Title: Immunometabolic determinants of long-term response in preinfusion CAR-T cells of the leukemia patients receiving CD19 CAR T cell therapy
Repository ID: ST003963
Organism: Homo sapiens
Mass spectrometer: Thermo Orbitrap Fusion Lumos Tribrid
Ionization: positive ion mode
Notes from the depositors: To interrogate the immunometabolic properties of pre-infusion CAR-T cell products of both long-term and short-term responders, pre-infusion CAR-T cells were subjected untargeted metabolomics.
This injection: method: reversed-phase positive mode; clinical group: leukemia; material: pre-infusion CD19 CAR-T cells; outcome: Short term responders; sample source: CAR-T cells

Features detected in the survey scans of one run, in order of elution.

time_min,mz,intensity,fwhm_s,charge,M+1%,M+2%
0.04,113.1072,1.4e6,2,-,-,-
0.04,162.9981,5.4e5,2,-,-,-
0.04,142.9620,5.4e5,2,-,-,-
0.04,161.9695,5.3e5,2,-,-,-
0.04,236.9388,4.4e5,3,-,-,-
0.04,150.0143,4.3e5,6,-,-,-
0.04,163.9649,3.0e5,2,-,-,-
0.04,169.9773,2.7e5,2,-,-,-
0.04,172.9563,2.5e5,6,-,-,-
0.04,176.0134,2.3e5,3,-,-,-
0.04,202.0634,1.9e5,6,-,-,-
0.05,118.0862,1.5e6,3,-,-,-
0.05,115.0752,9.9e5,2,-,-,-
0.05,131.9297,3.8e5,5,-,-,-
0.05,137.9870,2.4e5,6,-,-,-
0.05,149.9405,1.7e5,8,-,-,-
0.05,213.9227,1.7e5,10,-,-,-
0.06,113.1073,1.4e6,10,1,7,-
0.06,131.1178,1.1e6,3,-,-,-
0.06,124.0393,6.5e5,2,-,-,-
0.07,137.1324,1.1e6,5,-,-,-
0.07,127.0389,5.7e5,3,-,-,-
0.08,167.9771,2.4e5,12,-,-,-
0.09,177.0398,1.7e5,13,-,-,-
0.10,127.0502,5.1e5,49,-,-,-
0.10,147.1129,4.0e5,30,-,-,-
0.11,139.0753,1.0e6,35,-,-,-
0.11,139.1117,8.9e5,10,-,-,-
0.11,164.0566,3.8e5,28,-,-,-
0.11,179.1068,1.9e5,49,-,-,-
0.11,114.0297,1.6e5,23,-,-,-
0.12,141.0658,9.8e5,6,-,-,-
0.12,139.0501,5.5e5,32,-,-,-
0.12,151.0503,2.0e5,47,-,-,-
0.13,127.0866,8.7e5,16,-,-,-
0.13,129.0658,6.7e5,7,-,-,-
0.13,131.0815,4.3e5,46,-,-,-
0.13,116.0705,4.1e5,49,-,-,-
0.13,136.9531,3.6e5,47,-,-,-
0.13,268.1041,3.0e5,41,-,-,-
0.13,136.9708,2.5e5,11,-,-,-
0.13,102.0130,2.1e5,41,-,-,-
0.14,124.0523,1.3e6,6,-,-,-
0.14,149.0449,8.8e5,50,-,-,-
0.14,125.0961,7.5e5,10,-,-,-
0.14,113.0596,7.3e5,15,-,-,-
0.14,181.1224,3.6e5,45,-,-,-
0.14,136.0756,2.7e5,43,-,-,-
0.14,108.0444,2.6e5,47,-,-,-
0.14,122.0601,2.5e5,46,-,-,-
0.14,137.0790,1.9e5,44,-,-,-
0.15,143.0703,4.5e5,39,-,-,-
0.15,155.0703,4.2e5,49,-,-,-
0.15,139.0389,3.6e5,37,-,-,-
0.15,138.0549,3.6e5,49,-,-,-
0.15,150.0550,1.6e5,47,-,-,-
0.16,127.0390,8.1e5,5,-,-,-
0.16,141.0910,7.6e5,32,-,-,-
0.16,113.0709,5.0e5,9,-,-,-
0.17,135.9453,6.6e5,16,-,-,-
0.17,125.0363,4.9e5,6,-,-,-
0.17,160.0605,2.4e5,38,-,-,-
0.18,124.0393,7.9e5,7,-,-,-
0.18,115.0753,7.7e5,5,-,-,-
0.18,129.1022,4.9e5,44,-,-,-
0.18,157.0608,4.0e5,50,-,-,-
0.18,138.9688,2.5e5,12,-,-,-
0.18,178.0724,1.9e5,16,-,-,-
0.18,209.1536,1.8e5,17,-,-,-
0.18,199.1330,1.8e5,23,-,-,-
0.19,111.0552,5.6e5,48,-,-,-
0.19,169.0859,4.7e5,48,-,-,-
0.19,145.0609,2.5e5,49,-,-,-
0.19,163.0753,1.7e5,41,-,-,-
0.20,118.9426,7.1e5,11,-,-,-
0.20,115.0865,6.0e5,49,-,-,-
0.20,129.0546,3.4e5,21,-,-,-
0.20,213.1485,2.5e5,42,-,-,-
0.21,123.1168,5.5e5,10,-,-,-
0.21,131.0523,5.0e5,14,-,-,-
0.21,157.0859,4.2e5,45,-,-,-
0.21,171.1015,3.5e5,41,-,-,-
0.21,140.0706,2.3e5,20,-,-,-
0.21,155.0452,1.9e5,47,-,-,-
0.21,112.0505,1.6e5,49,-,-,-
0.22,137.1324,1.0e6,6,-,-,-
0.22,125.0961,6.7e5,29,-,-,-
0.22,157.0972,5.0e5,49,-,-,-
0.24,118.9426,6.8e5,2,-,-,-
0.25,114.0549,8.5e5,22,-,-,-
0.25,127.0390,8.0e5,5,-,-,-
0.25,126.0550,6.6e5,20,-,-,-
0.25,115.0501,6.5e5,40,-,-,-
0.25,115.0753,6.5e5,25,-,-,-
0.25,144.0656,4.6e5,49,-,-,-
0.25,141.0546,4.1e5,49,-,-,-
0.25,128.0706,3.9e5,49,-,-,-
0.25,161.0920,2.0e5,47,-,-,-
0.25,538.1635,1.8e5,17,-,-,-
0.25,171.1127,1.6e5,45,-,-,-
0.26,113.1072,1.1e6,4,-,-,-
0.26,171.0764,6.1e5,49,-,-,-
0.26,165.0546,1.6e5,27,-,-,-
0.27,199.1693,1.3e6,48,-,-,-
0.27,137.0709,2.4e5,18,-,-,-
0.28,127.0389,8.1e5,5,-,-,-
0.28,124.0393,7.3e5,4,-,-,-
0.28,113.0233,4.5e5,49,-,-,-
0.28,112.0393,2.9e5,49,-,-,-
0.28,143.0339,2.9e5,43,-,-,-
0.29,195.1380,4.9e5,47,-,-,-
0.29,151.0242,2.4e5,44,-,-,-
0.31,113.0345,8.9e5,18,-,-,-
0.31,130.0498,8.2e5,16,-,-,-
0.31,155.0815,6.4e5,49,1,16,-
0.32,130.0079,6.9e5,33,-,-,-
0.32,173.1284,5.9e5,49,-,-,-
0.32,132.0655,5.6e5,41,-,-,-
0.32,137.0651,4.7e5,49,-,-,-
0.32,145.1336,3.0e5,47,-,-,-
0.32,158.0812,2.3e5,48,-,-,-
0.32,159.0652,2.3e5,47,-,-,-
0.32,117.0546,2.3e5,49,-,-,-
0.33,139.9821,1.1e6,13,-,-,-
0.33,113.1072,1.0e6,4,-,-,-
0.33,120.0236,4.0e5,8,-,-,-
0.33,148.0186,2.4e5,40,-,-,-
0.33,200.1727,2.0e5,45,-,-,-
0.33,110.0086,1.7e5,39,-,-,-
0.34,165.0910,4.1e5,48,-,-,-
0.34,269.9776,1.7e5,45,-,-,-
0.35,141.0658,1.0e6,44,-,-,-
0.35,131.0522,4.6e5,5,-,-,-
0.35,536.1653,4.4e5,47,1,52,-
0.35,110.0600,2.8e5,47,-,-,-
0.35,610.1839,2.6e5,32,-,-,-
0.35,137.1324,1.0e6,6,-,-,-
0.36,241.1983,7.9e5,46,-,-,-
0.36,462.1467,3.4e5,46,-,-,-
0.36,178.2841,3.1e5,6,-,-,-
0.36,227.2007,2.0e5,38,-,-,-
0.37,130.0498,7.8e5,12,-,-,-
0.37,187.1078,3.5e5,49,-,-,-
0.37,331.0022,2.2e5,43,-,-,-
0.37,135.0553,1.8e5,25,-,-,-
0.38,113.1072,1.0e6,4,-,-,-
0.38,125.0364,5.8e5,18,-,-,-
0.38,145.0972,3.5e5,49,-,-,-
0.38,167.0895,2.1e5,46,-,-,-
0.39,127.0390,8.5e5,8,-,-,-
0.40,109.1011,5.9e5,29,-,-,-
0.40,185.0922,5.2e5,48,-,-,-
0.40,169.0607,2.3e5,47,-,-,-
0.40,224.0682,2.2e5,8,-,-,-
0.40,138.0660,1.9e5,9,-,-,-
0.40,124.0586,1.9e5,37,-,-,-
0.41,129.0658,7.9e5,26,-,-,-
0.41,131.0523,4.3e5,4,-,-,-
0.42,177.9561,1.7e5,47,-,-,-
0.43,371.0792,3.1e5,49,-,-,-
0.44,167.0815,2.0e5,46,-,-,-
0.45,113.1072,9.1e5,6,-,-,-
0.46,123.1168,4.2e5,5,-,-,-
0.46,140.0704,2.0e5,5,-,-,-
0.48,137.1324,9.9e5,12,-,-,-
0.49,124.0393,8.2e5,15,-,-,-
0.50,201.1234,2.9e5,48,-,-,-
0.51,135.9453,7.1e5,13,-,-,-
0.53,153.0659,3.1e5,47,-,-,-
0.53,140.0704,1.7e5,4,-,-,-
0.54,107.9504,2.4e5,49,-,-,-
0.54,213.1849,2.1e5,47,-,-,-
0.55,131.0523,4.3e5,8,-,-,-
0.55,123.1168,4.2e5,8,-,-,-
0.55,390.1118,1.6e5,38,-,-,-
0.56,113.1073,8.3e5,6,-,-,-
0.57,160.1161,1.7e5,47,-,-,-
0.58,129.0545,2.6e5,30,-,-,-
0.58,286.9891,2.1e5,45,-,-,-
0.59,183.0765,2.2e5,47,-,-,-
0.60,113.0345,9.0e5,13,-,-,-
0.60,127.0389,8.4e5,5,-,-,-
0.60,130.0498,8.1e5,5,-,-,-
0.60,124.0393,7.3e5,4,1,9,-
0.60,170.0811,5.3e5,49,-,-,-
0.60,389.1118,4.7e5,46,-,-,-
0.60,121.0841,1.8e5,47,-,-,-
0.60,132.1212,1.8e5,46,-,-,-
0.60,114.0661,1.6e5,45,-,-,-
0.61,125.0363,6.7e5,12,-,-,-
0.61,173.0920,4.6e5,49,-,-,-
0.61,138.0660,1.9e5,6,-,-,-
0.61,201.0871,1.8e5,47,-,-,-
0.61,310.1146,1.7e5,10,-,-,-
0.62,113.1072,8.8e5,4,-,-,-
0.62,114.0549,7.4e5,10,-,-,-
0.62,126.0549,7.3e5,28,-,-,-
0.62,120.0236,4.2e5,17,-,-,-
0.62,137.0709,2.4e5,30,-,-,-
0.63,174.0761,2.0e5,47,-,-,-
0.65,135.9453,7.6e5,5,-,-,-
0.65,129.0658,6.7e5,17,-,-,-
0.65,375.0955,6.2e5,51,-,-,-
0.65,229.0016,4.4e5,43,-,-,-
0.65,131.0523,4.1e5,16,-,-,-
0.65,120.0556,1.7e5,43,-,-,-
0.65,125.0557,1.6e5,40,-,-,-
0.66,145.0496,5.9e5,49,-,-,-
0.66,178.2865,1.9e5,5,-,-,-
0.66,138.0660,1.8e5,5,-,-,-
0.68,139.9821,1.1e6,12,-,-,-
0.68,137.1324,1.1e6,8,-,-,-
0.68,130.0498,7.2e5,15,-,-,-
0.68,371.0736,4.0e5,49,-,-,-
0.68,169.0971,2.0e5,47,-,-,-
0.69,113.9636,1.4e6,7,-,-,-
0.70,118.9426,6.7e5,35,-,-,-
0.70,145.0680,4.9e5,49,-,-,-
0.71,135.9453,7.6e5,4,-,-,-
0.71,448.1180,1.7e5,48,-,-,-
0.73,137.1324,1.0e6,11,-,-,-
0.73,125.0364,6.4e5,10,-,-,-
0.73,163.9402,5.1e5,49,-,-,-
0.73,116.9661,5.1e5,48,-,-,-
0.73,520.1394,3.9e5,50,-,-,-
0.74,255.2319,1.9e5,42,-,-,-
0.75,132.9980,1.4e6,2,-,-,-
0.75,113.9636,1.2e6,3,-,-,-
0.75,102.9702,1.1e6,2,-,-,-
0.75,124.0393,7.8e5,7,-,-,-
0.75,178.2840,3.3e5,6,-,-,-
0.75,431.0858,1.6e5,19,-,-,-
0.76,245.2296,8.3e5,33,1,15,-
0.76,129.1386,4.5e5,8,-,-,-
0.76,227.2191,3.2e5,33,-,-,-
0.77,142.0347,6.0e5,2,-,-,-
0.77,130.0232,3.3e5,2,-,-,-
0.77,242.9475,2.9e5,6,-,-,-
0.77,112.1120,2.1e5,7,-,-,-
0.77,249.9258,1.7e5,6,-,-,-
0.78,147.0139,5.2e5,6,-,-,-
0.78,132.0655,4.8e5,7,-,-,-
0.78,171.9918,2.0e5,5,-,-,-
0.78,207.9854,1.8e5,8,-,-,-
0.79,106.0040,1.0e6,7,1,10,-
0.79,128.0132,2.5e5,4,-,-,-
0.80,127.0390,7.2e5,6,-,-,-
0.80,139.0501,5.2e5,15,-,-,-
0.80,115.0114,2.9e5,5,-,-,-
0.80,225.5411,2.2e5,6,-,-,-
0.81,107.0008,1.2e6,4,-,-,-
0.81,241.9997,1.1e6,6,1,19,26
0.81,100.0243,1.0e6,5,1,15,27
0.81,223.9891,9.0e5,6,1,27,29
0.81,148.9759,5.6e5,6,-,-,-
0.81,202.9706,4.4e5,6,-,-,-
0.81,123.0404,3.4e5,6,-,-,-
0.81,159.0138,2.8e5,5,-,-,-
0.81,187.1918,2.7e5,9,-,-,-
0.81,214.9176,2.6e5,5,-,-,-
0.81,148.0185,2.3e5,4,-,-,-
0.81,232.9228,2.1e5,5,-,-,-
0.81,261.0055,2.1e5,5,-,-,-
0.81,158.0298,1.9e5,5,-,-,-
0.81,398.9058,1.9e5,5,-,-,-
0.81,155.0302,1.9e5,5,-,-,-
0.81,257.9772,1.8e5,3,-,-,-
0.81,101.0084,1.6e5,5,-,-,-
0.82,142.0349,9.3e5,5,-,-,-
0.82,152.0361,8.6e5,6,-,-,-
0.82,113.0345,7.8e5,6,-,-,-
0.82,130.0079,6.7e5,6,-,-,-
0.82,201.9739,5.5e5,6,-,-,-
0.82,132.0141,5.1e5,6,-,-,-
0.82,147.0251,4.6e5,6,-,-,-
0.82,234.9613,4.3e5,6,-,-,-
0.82,124.0244,4.1e5,6,-,-,-
0.82,184.9697,3.8e5,6,-,-,-
0.82,119.0189,3.5e5,6,-,-,-
0.82,167.0128,3.4e5,6,-,-,-
0.82,123.0139,3.3e5,5,-,-,-
0.82,169.0458,3.2e5,6,-,-,-
0.82,171.0138,2.1e5,6,-,-,-
0.82,161.0294,1.9e5,6,-,-,-
0.82,242.9947,1.9e5,3,-,-,-
0.82,116.9857,1.6e5,6,-,-,-
0.82,156.0142,1.5e6,7,1,12,19
0.82,239.9668,5.1e5,6,-,-,-
0.82,114.9875,5.1e5,6,-,-,-
0.82,170.0298,3.8e5,6,-,-,-
0.82,286.9585,3.3e5,6,-,-,-
0.82,114.0035,2.8e5,6,-,-,-
0.82,171.1491,2.7e5,47,-,-,-
0.82,198.9400,2.4e5,5,-,-,-
0.82,174.0247,2.4e5,6,-,-,-
0.82,106.9920,2.2e5,5,-,-,-
0.82,118.0349,1.9e5,5,-,-,-
0.82,192.9774,1.8e5,3,-,-,-
0.82,208.9549,1.7e5,6,-,-,-
0.83,158.0028,1.0e6,5,-,-,-
0.83,120.9808,6.2e5,7,-,-,-
0.83,232.9284,4.6e5,6,-,-,-
0.83,182.9025,4.2e5,4,-,-,-
0.83,330.9311,2.4e5,6,-,-,-
0.83,134.9868,2.3e5,5,-,-,-
0.83,224.0684,2.3e5,6,-,-,-
0.83,172.0184,1.7e5,5,-,-,-
0.84,218.1865,1.9e5,3,-,-,-
0.85,402.9025,1.4e6,3,-,-,-
0.85,334.9151,1.2e6,3,-,-,-
0.85,318.9375,1.2e6,3,-,-,-
0.85,386.9249,1.1e6,2,-,-,-
0.85,266.9275,8.9e5,2,-,-,-
0.85,470.8897,8.8e5,2,-,-,-
0.85,606.8650,8.6e5,2,-,-,-
0.85,268.9607,5.7e5,2,-,-,-
0.86,590.8873,8.1e5,2,-,-,-
0.86,522.8999,7.9e5,2,-,-,-
0.86,674.8515,7.7e5,2,-,-,-
0.86,538.8776,7.5e5,2,-,-,-
0.86,810.8266,7.0e5,2,-,-,-
0.86,742.8388,6.9e5,2,-,-,-
0.86,152.9471,5.9e5,2,-,-,-
0.86,878.8129,5.9e5,3,-,-,-
0.86,946.8010,5.5e5,2,-,-,-
0.86,994.8009,5.4e5,2,-,-,-
0.87,631.8675,1.3e6,3,-,-,-
0.87,1036.7826,7.9e5,3,-,-,-
0.87,589.8856,7.8e5,2,-,-,-
0.87,858.8283,7.6e5,2,-,-,-
0.87,654.8676,6.4e5,2,-,-,-
0.87,206.9545,6.0e5,2,-,-,-
0.87,196.9613,5.8e5,4,-,-,-
0.87,304.8952,5.7e5,3,-,-,-
0.88,1020.8055,1.6e6,4,-,-,-
0.88,665.8614,1.6e6,3,-,-,-
0.88,900.8082,1.6e6,3,-,-,-
0.88,767.8420,1.5e6,4,-,-,-
0.88,699.8547,1.5e6,4,-,-,-
0.88,140.0681,1.3e6,6,-,-,-
0.88,835.8293,1.2e6,3,-,-,-
0.88,895.8289,1.2e6,2,-,-,-
0.88,801.8359,1.2e6,3,-,-,-
0.88,623.8793,1.1e6,3,-,-,-
0.88,937.8111,1.1e6,3,-,-,-
0.88,1031.8016,1.0e6,3,-,-,-
0.88,968.7953,1.0e6,3,-,-,-
0.88,597.8736,8.5e5,3,-,-,-
0.88,1005.7975,8.5e5,3,-,-,-
0.88,440.8701,7.0e5,3,-,-,-
0.88,964.3168,6.6e5,2,-,-,-
0.88,828.3424,6.2e5,3,-,-,-
0.88,707.8421,5.1e5,2,-,-,-
0.89,963.8155,1.6e6,3,-,-,-
0.89,971.8032,1.3e6,2,-,-,-
0.89,903.8168,1.2e6,3,-,-,-
0.89,869.8231,9.5e5,3,-,-,-
0.89,1099.7881,8.6e5,3,-,-,-
0.89,1175.7649,7.9e5,3,-,-,-
0.89,1073.7840,7.7e5,3,-,-,-
0.89,1107.7775,7.1e5,3,-,-,-
0.89,775.8286,6.5e5,2,-,-,-
0.89,692.3681,6.3e5,3,-,-,-
0.90,1133.7838,1.4e6,3,-,-,-
0.90,1039.7907,1.3e6,3,-,-,-
0.90,825.8386,9.6e5,3,-,-,-
0.90,1116.7790,7.9e5,3,-,-,-
0.90,1131.7785,6.8e5,3,-,-,-
0.90,1156.7793,6.1e5,3,-,-,-
0.91,1221.2573,1.5e6,2,-,-,-
0.91,1051.2894,1.5e6,3,-,-,-
0.91,1356.7274,1.4e6,3,-,-,-
0.91,1269.7575,1.3e6,2,-,-,-
0.91,567.3908,1.2e6,3,-,-,-
0.91,1088.7925,1.2e6,3,-,-,-
0.91,1206.7602,1.2e6,2,-,-,-
0.91,1296.7295,9.7e5,2,-,-,-
0.91,791.8453,8.1e5,4,-,-,-
0.91,348.9903,6.8e5,3,-,-,-
0.91,992.7919,6.3e5,4,-,-,-
0.92,244.9236,1.6e6,5,-,-,-
0.92,1024.7819,1.5e6,3,-,-,-
0.92,956.7936,1.4e6,3,-,-,-
0.92,221.1513,1.4e6,6,-,-,-
0.92,100.7581,1.3e6,3,-,-,-
0.92,1194.7493,1.1e6,3,-,-,-
0.92,856.8154,1.1e6,4,-,-,-
0.92,153.0522,7.4e5,4,-,-,-
0.93,154.0475,1.1e6,7,-,-,-
0.94,181.0836,9.5e5,5,-,-,-
0.95,167.0678,1.1e6,6,-,-,-
0.95,202.0888,1.0e6,6,-,-,-
0.95,181.0948,9.6e5,5,-,-,-
0.95,350.9872,8.2e5,6,-,-,-
0.95,167.0426,7.4e5,6,-,-,-
0.95,193.0836,7.1e5,6,-,-,-
0.96,207.9721,1.5e6,3,-,-,-
0.96,185.0422,1.3e6,6,-,-,-
0.96,541.1211,1.1e6,7,-,-,-
0.96,202.0595,9.7e5,5,-,-,-
